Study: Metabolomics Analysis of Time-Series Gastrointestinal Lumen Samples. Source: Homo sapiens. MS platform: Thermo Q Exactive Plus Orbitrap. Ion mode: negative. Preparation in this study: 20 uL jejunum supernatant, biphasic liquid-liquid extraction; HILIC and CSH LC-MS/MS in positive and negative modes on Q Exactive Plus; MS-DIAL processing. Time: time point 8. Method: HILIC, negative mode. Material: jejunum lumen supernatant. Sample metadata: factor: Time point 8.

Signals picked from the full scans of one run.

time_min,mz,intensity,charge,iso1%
2.78,276.111,1.2e5,1,12
2.79,147.065,4.5e5,1,8
2.79,240.134,1.7e5,1,13
2.80,232.975,2.8e5,-,-
2.80,202.107,2.6e5,-,-
2.81,89.023,3.9e5,-,-
2.82,134.893,2.0e5,-,-
2.83,89.023,4.1e5,-,-
2.83,133.013,1.0e5,-,-
2.84,61.987,4.3e5,-,-
2.84,129.018,1.6e5,1,9
2.84,160.934,1.5e5,-,-
2.84,132.866,4.7e5,-,-
2.87,89.023,4.6e5,-,-
2.88,209.021,6.4e5,1,8
2.88,277.059,6.3e5,1,11
2.89,200.055,4.2e5,1,9
2.89,85.028,3.0e5,-,-
2.89,153.018,2.0e5,-,-
2.89,119.030,1.9e5,-,-
2.89,269.042,1.8e5,-,-
2.89,293.042,1.0e5,-,-
2.89,99.007,1.2e5,-,-
2.89,229.070,9.9e4,-,-
2.89,193.013,9.7e4,-,-
2.89,273.078,8.9e4,-,-
2.90,159.065,5.9e5,1,10
2.90,187.940,4.8e5,-,-
2.90,515.303,4.5e5,1,30
2.90,101.932,4.2e5,-,-
2.90,187.006,3.2e5,1,11
2.90,129.018,2.9e5,-,-
2.90,226.011,2.0e5,-,-
2.90,223.060,1.8e5,-,-
2.90,227.055,1.2e5,-,-
2.90,159.028,9.4e4,-,-
2.91,173.044,5.3e5,1,10
2.91,245.092,4.2e5,1,15
2.91,156.995,3.9e5,-,-
2.91,273.061,2.6e5,1,14
